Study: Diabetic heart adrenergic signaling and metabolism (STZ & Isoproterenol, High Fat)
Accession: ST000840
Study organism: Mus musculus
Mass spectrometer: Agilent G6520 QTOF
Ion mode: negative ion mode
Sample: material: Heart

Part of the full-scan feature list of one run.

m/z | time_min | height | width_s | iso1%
984.960 | 0.21 | 1.1e3 | 31 | -
197.797 | 0.21 | 8.3e2 | 7 | -
176.890 | 0.32 | 1.2e3 | 6 | -
292.878 | 0.32 | 7.8e2 | 9 | -
214.899 | 0.34 | 8.1e2 | 17 | -
280.969 | 0.34 | 7.6e2 | 17 | -
290.043 | 0.34 | 6.7e2 | 6 | -
261.110 | 0.36 | 6.7e2 | 8 | -
234.907 | 0.37 | 1.2e3 | 23 | -
292.874 | 0.37 | 8.2e2 | 27 | -
332.896 | 0.42 | 7.4e2 | 15 | -
195.799 | 0.44 | 1.1e3 | 32 | -
318.130 | 0.44 | 6.8e2 | 37 | -
248.960 | 0.45 | 1.1e3 | 15 | -
326.014 | 0.45 | 7.0e2 | 18 | -
334.126 | 0.49 | 7.0e2 | 20 | -
176.887 | 0.50 | 1.1e3 | 26 | -
262.994 | 0.50 | 1.1e3 | 9 | -
156.940 | 0.50 | 7.2e2 | 23 | -
636.179 | 0.55 | 7.6e2 | 9 | -
291.080 | 0.59 | 7.3e2 | 10 | -
272.088 | 0.59 | 7.3e2 | 10 | -
262.990 | 0.60 | 1.1e3 | 7 | -
259.906 | 0.60 | 1.1e3 | 65 | -
214.900 | 0.60 | 9.6e2 | 19 | -
230.972 | 0.60 | 9.6e2 | 23 | -
445.207 | 0.60 | 7.3e2 | 9 | -
339.019 | 0.60 | 6.9e2 | 17 | -
199.794 | 0.62 | 8.7e2 | 15 | -
180.977 | 0.65 | 7.8e2 | 13 | -
407.134 | 0.65 | 7.4e2 | 27 | -
466.104 | 0.67 | 8.7e2 | 27 | -
345.076 | 0.67 | 8.5e2 | 9 | -
272.085 | 0.69 | 7.5e2 | 15 | -
312.891 | 0.72 | 1.3e3 | 31 | -
234.908 | 0.72 | 1.1e3 | 79 | -
330.900 | 0.72 | 8.0e2 | 9 | -
174.940 | 0.72 | 7.9e2 | 7 | -
156.937 | 0.74 | 8.3e2 | 14 | -
134.963 | 0.74 | 7.3e2 | 6 | -
192.058 | 0.75 | 7.6e2 | 29 | -
248.032 | 0.75 | 7.0e2 | 26 | -
292.875 | 0.75 | 6.8e2 | 9 | -
261.042 | 0.79 | 9.9e2 | 40 | -
287.898 | 0.79 | 7.8e2 | 4 | -
193.045 | 0.80 | 9.0e2 | 8 | -
290.046 | 0.80 | 8.9e2 | 14 | -
174.943 | 0.80 | 8.4e2 | 43 | -
260.906 | 0.80 | 7.4e2 | 42 | -
262.991 | 0.82 | 1.1e3 | 12 | -
316.868 | 0.82 | 8.8e2 | 17 | -
380.959 | 0.84 | 7.6e2 | 32 | -
636.180 | 0.87 | 1.2e3 | 8 | -
209.055 | 0.87 | 9.0e2 | 40 | -
177.031 | 0.89 | 1.3e3 | 10 | -
212.069 | 0.92 | 9.8e2 | 44 | -
176.886 | 0.97 | 1.3e3 | 20 | -
314.888 | 0.97 | 8.1e2 | 60 | -
157.112 | 0.97 | 7.1e2 | 29 | -
290.041 | 1.00 | 8.8e2 | 8 | -
209.053 | 1.00 | 6.9e2 | 16 | -
287.899 | 1.02 | 7.2e2 | 5 | -
174.942 | 1.04 | 1.1e3 | 37 | -
330.957 | 1.05 | 7.8e2 | 48 | -
292.875 | 1.05 | 6.8e2 | 23 | -
193.042 | 1.07 | 1.2e3 | 37 | -
120.028 | 1.07 | 8.4e2 | 24 | -
291.081 | 1.07 | 7.1e2 | 11 | -
195.893 | 1.08 | 1.1e3 | 93 | -
274.039 | 1.12 | 1.2e3 | 11 | -
600.207 | 1.12 | 9.7e2 | 30 | -
265.014 | 1.12 | 9.2e2 | 32 | -
286.086 | 1.12 | 7.7e2 | 10 | -
199.792 | 1.13 | 6.9e2 | 27 | -
253.006 | 1.15 | 9.0e2 | 44 | -
209.921 | 1.15 | 6.8e2 | 69 | -
276.036 | 1.17 | 7.4e2 | 23 | -
290.051 | 1.17 | 6.8e2 | 12 | -
329.075 | 1.18 | 7.5e2 | 48 | -
248.031 | 1.20 | 7.2e2 | 5 | -
521.083 | 1.20 | 7.1e2 | 28 | -
316.865 | 1.22 | 8.6e2 | 53 | -
380.955 | 1.22 | 7.1e2 | 31 | -
230.902 | 1.23 | 1.0e3 | 61 | -
176.885 | 1.25 | 9.2e2 | 8 | -
422.208 | 1.25 | 8.6e2 | 74 | -
272.090 | 1.25 | 7.9e2 | 15 | -
132.857 | 1.28 | 1.1e3 | 9 | -
291.081 | 1.28 | 7.7e2 | 7 | -
162.828 | 1.28 | 6.7e2 | 27 | -
227.187 | 1.30 | 1.0e3 | 95 | -
444.112 | 1.33 | 1.1e3 | 293 | -
192.057 | 1.33 | 7.6e2 | 28 | -
230.971 | 1.33 | 7.2e2 | 11 | -
234.911 | 1.35 | 1.0e3 | 9 | -
984.956 | 1.35 | 8.4e2 | 54 | -
202.039 | 1.35 | 6.7e2 | 6 | -
130.983 | 1.37 | 9.3e2 | 19 | -
257.909 | 1.38 | 1.1e3 | 20 | -
176.889 | 1.40 | 1.1e3 | 19 | -
600.211 | 1.43 | 1.0e3 | 25 | -
318.129 | 1.43 | 7.2e2 | 20 | -
380.955 | 1.47 | 7.9e2 | 6 | -
180.979 | 1.47 | 6.9e2 | 45 | -
132.858 | 1.48 | 9.7e2 | 8 | -
407.135 | 1.48 | 9.0e2 | 36 | -
259.908 | 1.50 | 7.4e2 | 13 | -
938.956 | 1.50 | 6.9e2 | 4 | -
262.990 | 1.52 | 1.1e3 | 22 | -
265.010 | 1.52 | 7.9e2 | 17 | -
276.035 | 1.55 | 7.6e2 | 18 | -
291.077 | 1.58 | 8.2e2 | 10 | -
479.162 | 1.58 | 7.0e2 | 4 | -
256.221 | 1.60 | 9.6e2 | 86 | -
214.901 | 1.63 | 7.9e2 | 36 | -
330.903 | 1.65 | 1.2e3 | 84 | -
380.954 | 1.65 | 8.0e2 | 20 | -
984.944 | 1.67 | 9.0e2 | 7 | -
369.221 | 1.67 | 7.8e2 | 30 | -
272.086 | 1.70 | 8.9e2 | 51 | -
313.060 | 1.73 | 1.1e3 | 9 | -
227.188 | 1.73 | 8.5e2 | 33 | -
260.903 | 1.73 | 7.1e2 | 36 | -
209.056 | 1.75 | 1.0e3 | 70 | -
297.026 | 1.75 | 9.3e2 | 12 | -
261.040 | 1.75 | 8.5e2 | 38 | -
224.012 | 1.75 | 7.0e2 | 7 | -
257.910 | 1.76 | 1.1e3 | 109 | -
339.015 | 1.76 | 9.3e2 | 27 | -
466.106 | 1.76 | 6.8e2 | 7 | -
390.286 | 1.76 | 6.7e2 | 9 | -
156.938 | 1.78 | 7.9e2 | 20 | -
240.046 | 1.78 | 7.2e2 | 6 | -
212.067 | 1.81 | 9.2e2 | 49 | -
276.917 | 1.81 | 7.1e2 | 24 | -
160.831 | 1.83 | 8.3e2 | 28 | -
938.952 | 1.85 | 1.0e3 | 117 | -
369.224 | 1.85 | 7.0e2 | 18 | -
326.016 | 1.88 | 9.4e2 | 8 | -
937.966 | 1.90 | 8.1e2 | 69 | -
330.956 | 1.91 | 9.6e2 | 5 | -
198.943 | 1.91 | 8.7e2 | 19 | -
286.082 | 1.91 | 7.0e2 | 8 | -
120.029 | 1.93 | 9.2e2 | 38 | -
102.968 | 1.93 | 7.2e2 | 51 | -
291.077 | 1.95 | 7.2e2 | 8 | -
824.942 | 1.95 | 6.8e2 | 18 | -
711.908 | 1.96 | 9.7e2 | 203 | -
261.041 | 1.96 | 8.8e2 | 18 | -
180.980 | 1.98 | 6.8e2 | 26 | -
326.013 | 2.00 | 7.5e2 | 11 | -
157.111 | 2.00 | 7.0e2 | 99 | -
234.912 | 2.01 | 1.1e3 | 8 | -
162.829 | 2.01 | 9.8e2 | 6 | -
345.070 | 2.03 | 1.2e3 | 11 | -
230.973 | 2.03 | 8.9e2 | 24 | -
276.035 | 2.03 | 7.7e2 | 8 | -
248.034 | 2.03 | 7.4e2 | 10 | -
329.078 | 2.03 | 7.0e2 | 19 | -
422.206 | 2.03 | 6.7e2 | 11 | -
519.083 | 2.05 | 9.9e2 | 12 | -
330.955 | 2.05 | 8.3e2 | 15 | -
274.865 | 2.05 | 6.7e2 | 22 | -
120.025 | 2.06 | 8.8e2 | 26 | -
214.901 | 2.06 | 8.7e2 | 35 | -
253.001 | 2.06 | 7.9e2 | 6 | -
262.992 | 2.08 | 1.1e3 | 30 | -
234.907 | 2.08 | 9.8e2 | 15 | -
369.220 | 2.10 | 6.7e2 | 15 | -
638.181 | 2.11 | 7.3e2 | 68 | 41
195.893 | 2.13 | 1.2e3 | 117 | -
316.866 | 2.16 | 7.4e2 | 21 | -
305.065 | 2.18 | 8.5e2 | 5 | -
330.901 | 2.18 | 8.4e2 | 6 | -
230.903 | 2.18 | 6.7e2 | 23 | -
347.066 | 2.21 | 8.4e2 | 6 | -
329.072 | 2.21 | 7.3e2 | 9 | -
259.906 | 2.25 | 8.5e2 | 28 | -
120.029 | 2.25 | 7.4e2 | 20 | -
265.012 | 2.26 | 9.9e2 | 67 | -
173.946 | 2.30 | 9.5e2 | 22 | -
291.082 | 2.30 | 8.5e2 | 19 | -
227.185 | 2.31 | 7.0e2 | 9 | -
233.910 | 2.34 | 1.2e3 | 57 | -
176.886 | 2.36 | 1.2e3 | 8 | -
326.017 | 2.39 | 8.2e2 | 14 | -
347.070 | 2.39 | 7.9e2 | 16 | -
286.086 | 2.39 | 7.0e2 | 17 | -
261.109 | 2.41 | 7.1e2 | 13 | -
234.909 | 2.43 | 1.2e3 | 43 | -
316.865 | 2.43 | 7.3e2 | 8 | -
120.024 | 2.44 | 9.5e2 | 6 | -
198.943 | 2.46 | 8.6e2 | 26 | -
262.989 | 2.48 | 1.1e3 | 11 | -
422.210 | 2.48 | 7.9e2 | 31 | -
329.075 | 2.49 | 7.2e2 | 19 | -
407.140 | 2.49 | 7.1e2 | 15 | -
290.045 | 2.49 | 6.7e2 | 13 | -
202.041 | 2.51 | 9.7e2 | 49 | -
330.906 | 2.51 | 9.3e2 | 7 | -
330.958 | 2.51 | 7.5e2 | 16 | -
276.033 | 2.51 | 7.3e2 | 7 | -
316.862 | 2.51 | 6.7e2 | 18 | -
212.068 | 2.53 | 8.7e2 | 36 | -
280.968 | 2.53 | 7.4e2 | 23 | -
233.910 | 2.54 | 1.3e3 | 109 | -
272.088 | 2.54 | 8.0e2 | 21 | -
316.866 | 2.56 | 1.1e3 | 7 | -
230.900 | 2.56 | 7.3e2 | 8 | -
326.014 | 2.56 | 7.0e2 | 19 | -
220.051 | 2.56 | 6.7e2 | 46 | -
174.046 | 2.61 | 9.3e2 | 14 | -
291.081 | 2.61 | 7.1e2 | 9 | -
176.886 | 2.64 | 1.1e3 | 14 | -
192.057 | 2.64 | 7.9e2 | 39 | -
259.905 | 2.66 | 9.8e2 | 34 | -
198.942 | 2.66 | 9.2e2 | 49 | -
287.897 | 2.66 | 6.9e2 | 6 | -
180.980 | 2.66 | 6.8e2 | 13 | -
262.990 | 2.68 | 1.1e3 | 16 | -
256.221 | 2.68 | 6.9e2 | 21 | -
329.270 | 2.71 | 1.2e3 | 64 | -
291.085 | 2.71 | 8.3e2 | 9 | -
380.956 | 2.71 | 8.0e2 | 107 | -
330.901 | 2.74 | 1.0e3 | 32 | -
965.960 | 2.76 | 8.0e2 | 98 | -
214.901 | 2.76 | 8.0e2 | 15 | -
369.221 | 2.81 | 8.5e2 | 28 | -
202.042 | 2.81 | 7.6e2 | 24 | -
260.906 | 2.83 | 8.5e2 | 7 | -
212.068 | 2.86 | 8.3e2 | 63 | -
176.884 | 2.88 | 1.1e3 | 5 | -
276.033 | 2.89 | 7.9e2 | 21 | -
120.027 | 2.91 | 9.6e2 | 15 | -
984.955 | 2.93 | 9.2e2 | 140 | -
256.222 | 2.94 | 8.9e2 | 33 | -
265.132 | 2.94 | 8.4e2 | 62 | -
227.186 | 2.98 | 8.1e2 | 34 | -
330.959 | 2.99 | 6.8e2 | 11 | -
230.971 | 3.01 | 1.0e3 | 38 | -
286.084 | 3.01 | 7.4e2 | 41 | -
265.135 | 3.01 | 7.0e2 | 7 | -
314.888 | 3.02 | 8.9e2 | 43 | -
248.034 | 3.02 | 7.4e2 | 29 | -
180.978 | 3.02 | 7.0e2 | 19 | -
230.903 | 3.06 | 7.7e2 | 52 | -
466.105 | 3.06 | 7.2e2 | 15 | -
176.889 | 3.09 | 1.0e3 | 8 | -
329.077 | 3.09 | 8.2e2 | 60 | -
430.955 | 3.11 | 7.6e2 | 40 | -
290.043 | 3.14 | 9.5e2 | 16 | -
291.081 | 3.14 | 8.2e2 | 17 | -
130.983 | 3.17 | 8.4e2 | 84 | -
326.015 | 3.17 | 7.3e2 | 21 | -
276.039 | 3.19 | 7.3e2 | 6 | -
937.972 | 3.22 | 6.7e2 | 16 | -
276.032 | 3.27 | 7.9e2 | 6 | -
280.970 | 3.27 | 7.3e2 | 8 | -
195.895 | 3.31 | 1.0e3 | 15 | -
265.013 | 3.32 | 1.1e3 | 71 | -
135.885 | 3.32 | 7.5e2 | 96 | -
638.182 | 3.34 | 7.1e2 | 75 | -
415.157 | 3.36 | 6.7e2 | 11 | -
291.082 | 3.37 | 7.7e2 | 6 | -
274.039 | 3.39 | 1.3e3 | 10 | -
290.046 | 3.39 | 8.8e2 | 11 | -
180.980 | 3.39 | 6.8e2 | 22 | -
120.028 | 3.41 | 1.0e3 | 44 | -
330.956 | 3.41 | 7.0e2 | 16 | -
330.902 | 3.42 | 9.5e2 | 29 | -
176.971 | 3.42 | 8.8e2 | 52 | -
155.936 | 3.42 | 6.7e2 | 106 | -
234.909 | 3.46 | 9.1e2 | 32 | -
259.906 | 3.46 | 8.8e2 | 38 | -
160.830 | 3.46 | 7.2e2 | 10 | -
287.895 | 3.47 | 7.8e2 | 36 | -
230.974 | 3.47 | 7.7e2 | 14 | -
347.068 | 3.47 | 7.0e2 | 6 | -
173.945 | 3.51 | 1.1e3 | 38 | -
198.941 | 3.51 | 7.4e2 | 9 | -
326.014 | 3.54 | 7.9e2 | 12 | -
199.792 | 3.54 | 6.7e2 | 72 | -
262.992 | 3.56 | 1.1e3 | 49 | -
339.017 | 3.56 | 1.0e3 | 109 | -
234.907 | 3.56 | 1.0e3 | 5 | -
163.828 | 3.56 | 7.5e2 | 44 | -
214.900 | 3.56 | 6.9e2 | 32 | -
600.208 | 3.57 | 8.7e2 | 50 | -
261.042 | 3.59 | 1.0e3 | 106 | -
171.125 | 3.59 | 6.9e2 | 8 | -
691.945 | 3.61 | 1.2e3 | 153 | -
174.047 | 3.61 | 1.1e3 | 38 | -
407.137 | 3.62 | 8.9e2 | 55 | -
198.943 | 3.64 | 8.6e2 | 12 | -
336.880 | 3.65 | 1.0e3 | 173 | -
174.943 | 3.65 | 1.0e3 | 125 | -
230.974 | 3.65 | 7.6e2 | 11 | -
195.797 | 3.67 | 8.3e2 | 8 | -
176.885 | 3.69 | 1.3e3 | 65 | -
257.907 | 3.72 | 1.1e3 | 21 | -
156.938 | 3.72 | 7.1e2 | 46 | -
248.033 | 3.75 | 7.6e2 | 20 | -
110.992 | 3.77 | 1.0e3 | 11 | -
316.864 | 3.77 | 8.4e2 | 78 | -
176.971 | 3.79 | 8.8e2 | 7 | -
132.859 | 3.80 | 1.1e3 | 45 | -
422.209 | 3.80 | 8.6e2 | 55 | -
120.025 | 3.80 | 8.1e2 | 12 | -
330.900 | 3.80 | 7.4e2 | 8 | -
173.946 | 3.82 | 9.7e2 | 94 | -
600.212 | 3.82 | 9.5e2 | 16 | -
234.911 | 3.85 | 1.1e3 | 18 | -
290.044 | 3.85 | 7.9e2 | 16 | -
230.971 | 3.85 | 6.8e2 | 36 | -
430.960 | 3.87 | 8.8e2 | 18 | -
326.012 | 3.87 | 7.5e2 | 25 | -
195.020 | 3.89 | 7.3e2 | 15 | -
280.969 | 3.89 | 7.2e2 | 30 | -
248.957 | 3.90 | 1.2e3 | 8 | -
600.206 | 3.90 | 6.7e2 | 11 | -
329.271 | 3.92 | 1.1e3 | 51 | -
196.891 | 3.92 | 9.1e2 | 37 | -
214.902 | 3.92 | 8.1e2 | 21 | -
487.250 | 3.92 | 6.8e2 | 17 | -
212.070 | 3.94 | 8.2e2 | 28 | -
261.041 | 3.97 | 8.8e2 | 22 | -
202.041 | 3.99 | 1.1e3 | 27 | -
256.221 | 3.99 | 9.8e2 | 39 | -
120.027 | 3.99 | 7.7e2 | 9 | -
253.003 | 3.99 | 6.9e2 | 12 | -
132.859 | 4.00 | 9.2e2 | 17 | -
259.905 | 4.00 | 8.8e2 | 36 | -
369.223 | 4.00 | 8.0e2 | 75 | -
157.111 | 4.04 | 7.7e2 | 6 | -
638.179 | 4.04 | 7.5e2 | 53 | -
280.968 | 4.05 | 7.6e2 | 6 | -
195.897 | 4.05 | 7.0e2 | 8 | -
241.203 | 4.07 | 9.0e2 | 19 | -
347.071 | 4.07 | 6.7e2 | 19 | -
193.042 | 4.09 | 1.1e3 | 17 | -
227.188 | 4.10 | 1.2e3 | 46 | -
262.992 | 4.10 | 9.7e2 | 20 | -
257.910 | 4.10 | 9.4e2 | 103 | -
192.056 | 4.10 | 8.8e2 | 19 | -
155.936 | 4.10 | 7.2e2 | 19 | -
253.000 | 4.10 | 6.8e2 | 6 | -
407.137 | 4.12 | 8.4e2 | 23 | -
269.233 | 4.12 | 6.7e2 | 27 | -
248.034 | 4.14 | 9.2e2 | 16 | -
329.075 | 4.15 | 9.4e2 | 23 | -
380.957 | 4.15 | 7.4e2 | 37 | -
120.028 | 4.17 | 7.7e2 | 20 | -
600.211 | 4.19 | 8.3e2 | 14 | -
198.943 | 4.20 | 1.2e3 | 33 | -
330.903 | 4.20 | 1.1e3 | 41 | -
937.969 | 4.20 | 9.0e2 | 46 | -
1009.961 | 4.20 | 8.8e2 | 166 | -
339.016 | 4.20 | 8.4e2 | 53 | -
202.042 | 4.20 | 8.1e2 | 14 | -
290.050 | 4.20 | 7.2e2 | 7 | -
312.889 | 4.22 | 1.1e3 | 6 | 33
286.087 | 4.22 | 7.9e2 | 33 | -
422.210 | 4.22 | 7.2e2 | 32 | -
214.899 | 4.25 | 7.0e2 | 8 | -
176.970 | 4.28 | 1.0e3 | 37 | -
636.179 | 4.30 | 1.2e3 | 7 | -
312.893 | 4.32 | 1.3e3 | 6 | -
176.887 | 4.32 | 1.2e3 | 42 | -
326.017 | 4.32 | 7.4e2 | 11 | -
209.055 | 4.33 | 1.0e3 | 82 | -
248.030 | 4.33 | 7.3e2 | 9 | -
256.223 | 4.35 | 9.6e2 | 15 | -
347.069 | 4.35 | 8.3e2 | 15 | -
156.941 | 4.35 | 7.6e2 | 9 | -
291.074 | 4.37 | 7.4e2 | 4 | -
330.952 | 4.37 | 7.1e2 | 11 | -
257.913 | 4.40 | 8.5e2 | 8 | -
276.035 | 4.40 | 8.1e2 | 67 | -
230.970 | 4.40 | 7.5e2 | 16 | -
312.891 | 4.42 | 1.3e3 | 180 | -
272.088 | 4.42 | 6.9e2 | 12 | -
290.044 | 4.43 | 7.5e2 | 24 | -
407.136 | 4.45 | 9.2e2 | 30 | -
280.969 | 4.47 | 7.7e2 | 9 | -
393.269 | 4.47 | 6.7e2 | 26 | -
259.905 | 4.48 | 8.5e2 | 15 | -
261.042 | 4.48 | 8.4e2 | 10 | -
369.224 | 4.48 | 7.0e2 | 10 | -
173.946 | 4.50 | 1.1e3 | 23 | -
1121.965 | 4.52 | 8.0e2 | 8 | -
234.908 | 4.53 | 1.1e3 | 132 | -
600.206 | 4.53 | 8.0e2 | 32 | -
152.929 | 4.53 | 6.9e2 | 37 | -
430.952 | 4.57 | 7.2e2 | 24 | -
290.049 | 4.60 | 7.0e2 | 17 | -
465.113 | 4.62 | 1.3e3 | 22 | -
329.267 | 4.62 | 9.1e2 | 10 | -
230.902 | 4.62 | 7.7e2 | 35 | -
225.064 | 4.62 | 7.1e2 | 12 | -
130.984 | 4.62 | 6.9e2 | 24 | -
